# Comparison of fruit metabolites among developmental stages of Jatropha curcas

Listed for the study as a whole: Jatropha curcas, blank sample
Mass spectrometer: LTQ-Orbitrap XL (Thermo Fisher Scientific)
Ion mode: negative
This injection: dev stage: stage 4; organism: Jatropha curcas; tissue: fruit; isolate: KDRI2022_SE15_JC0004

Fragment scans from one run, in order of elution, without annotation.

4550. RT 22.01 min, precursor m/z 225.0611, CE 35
179.0653(100.0)
207.1488(12.6)

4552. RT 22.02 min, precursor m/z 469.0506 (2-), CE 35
169.0665(29.3)
317.0769(8.0)
384.2449(6.6)
393.1621(100.0)
616.9943(10.9)
618.0402(2.6)
768.9307(80.6)
770.0359(25.9)

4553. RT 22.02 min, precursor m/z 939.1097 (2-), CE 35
599.0104(2.2)
617.0768(8.3)
768.9246(100.0)
786.9752(9.2)

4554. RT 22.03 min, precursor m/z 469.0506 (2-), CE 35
168.9835(28.9)
169.9974(2.3)
317.1898(9.6)
384.2457(8.6)
393.2140(100.0)
394.1639(3.6)
598.9988(2.4)
617.0347(11.4)
618.0933(2.8)
768.9417(81.7)
769.9698(26.7)
771.0609(6.7)

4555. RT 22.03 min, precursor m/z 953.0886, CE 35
909.1434(3.4)
916.8876(13.7)
934.7607(100.0)

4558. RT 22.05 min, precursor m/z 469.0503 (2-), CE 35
168.9925(27.9)
170.1100(2.1)
317.1193(8.4)
384.0589(6.0)
393.1978(100.0)
459.4066(2.7)
617.0695(12.6)
768.8871(81.2)
769.9467(23.8)

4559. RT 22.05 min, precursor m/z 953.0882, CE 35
909.0855(3.6)
916.8107(13.4)
934.8003(100.0)

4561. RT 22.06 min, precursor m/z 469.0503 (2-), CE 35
168.9697(23.8)
317.2020(7.8)
384.2356(6.3)
393.2089(100.0)
394.2199(2.8)
599.1397(2.3)
617.0496(9.2)
618.0169(2.1)
768.9191(71.1)
769.9916(23.7)
771.0704(4.9)

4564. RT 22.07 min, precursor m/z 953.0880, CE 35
908.9139(4.1)
916.9095(13.3)
934.8015(100.0)

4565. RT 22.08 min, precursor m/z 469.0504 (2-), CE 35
169.0220(30.7)
317.1968(10.9)
384.2001(6.7)
393.1826(100.0)
459.4700(2.5)
616.9634(11.2)
618.0434(2.2)
768.9901(81.7)
770.0108(22.5)

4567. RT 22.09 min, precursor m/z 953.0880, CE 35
909.9233(4.0)
916.8285(2.1)
917.9171(16.7)
934.9731(26.6)
935.8387(100.0)

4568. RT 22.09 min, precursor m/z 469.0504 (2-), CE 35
169.0090(30.0)
169.9783(2.3)
317.1818(9.3)
384.1957(6.6)
393.2098(100.0)
394.1651(4.6)
599.0356(2.4)
617.0396(9.3)
617.9827(3.4)
768.9331(79.7)
769.9388(26.6)
770.9929(6.8)

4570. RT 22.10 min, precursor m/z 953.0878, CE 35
909.0051(3.5)
916.8378(15.5)
934.7938(100.0)

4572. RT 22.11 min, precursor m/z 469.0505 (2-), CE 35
169.0672(33.6)
317.1400(11.6)
384.1728(7.6)
393.0630(99.6)
393.7129(20.6)
454.4556(3.2)
459.1320(4.3)
459.7616(8.4)
598.9344(2.7)
617.0252(11.8)
618.1541(3.7)
768.9525(100.0)
770.0626(27.9)

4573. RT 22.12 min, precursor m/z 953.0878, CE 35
909.9752(2.8)
917.2457(2.8)
917.8869(11.9)
935.1133(16.8)
935.8455(100.0)

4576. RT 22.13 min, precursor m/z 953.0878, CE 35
909.0635(3.0)
916.9018(15.1)
934.7587(100.0)

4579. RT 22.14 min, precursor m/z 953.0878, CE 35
909.9853(2.1)
917.8734(13.7)
935.1182(11.3)
935.8010(100.0)

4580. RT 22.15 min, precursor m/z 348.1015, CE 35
207.0634(100.0)
304.0294(84.1)

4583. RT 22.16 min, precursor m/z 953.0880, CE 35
908.9196(2.3)
916.9468(14.2)
934.8330(100.0)

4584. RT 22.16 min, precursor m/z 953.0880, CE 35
910.0181(2.1)
917.2529(3.1)
917.8998(13.1)
935.1850(14.6)
935.8354(100.0)

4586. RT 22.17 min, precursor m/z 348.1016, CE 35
207.1665(100.0)
304.0612(79.8)

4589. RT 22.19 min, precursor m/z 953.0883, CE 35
909.0217(2.1)
916.8741(13.9)
934.7574(100.0)

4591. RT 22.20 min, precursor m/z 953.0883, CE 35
909.9767(2.1)
917.9008(13.1)
935.7475(100.0)

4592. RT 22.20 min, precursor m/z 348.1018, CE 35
207.0304(100.0)
304.0557(84.5)

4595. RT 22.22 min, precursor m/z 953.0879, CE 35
916.9029(15.9)
934.7844(100.0)

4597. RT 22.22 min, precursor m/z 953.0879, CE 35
917.9431(13.0)
935.7697(100.0)

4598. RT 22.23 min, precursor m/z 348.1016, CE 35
207.0194(100.0)
304.0135(80.0)

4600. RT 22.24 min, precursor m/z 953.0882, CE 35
916.8387(15.7)
934.7825(100.0)

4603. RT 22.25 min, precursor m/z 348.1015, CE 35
207.0820(100.0)
304.0527(88.3)

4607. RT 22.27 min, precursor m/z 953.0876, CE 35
916.8212(15.0)
934.7650(100.0)

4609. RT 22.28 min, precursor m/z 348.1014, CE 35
207.0588(100.0)
304.0452(84.6)

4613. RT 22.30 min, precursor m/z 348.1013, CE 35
207.0704(100.0)
304.0579(90.1)

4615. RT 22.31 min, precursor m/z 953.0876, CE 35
916.8622(15.1)
934.7390(100.0)

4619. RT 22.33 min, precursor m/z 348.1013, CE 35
207.1181(100.0)
304.0800(82.3)

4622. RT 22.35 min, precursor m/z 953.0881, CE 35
908.8708(2.1)
916.9488(12.1)
934.7465(100.0)

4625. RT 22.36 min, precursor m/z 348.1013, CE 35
207.0865(100.0)
304.0929(80.0)

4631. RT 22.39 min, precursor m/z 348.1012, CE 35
207.1052(100.0)
304.0255(79.3)

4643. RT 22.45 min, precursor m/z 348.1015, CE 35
207.0269(100.0)
304.0711(84.6)

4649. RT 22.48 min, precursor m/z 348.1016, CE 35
207.0522(100.0)
304.0516(82.3)

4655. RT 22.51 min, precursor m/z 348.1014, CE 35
207.0901(100.0)
304.0497(85.6)
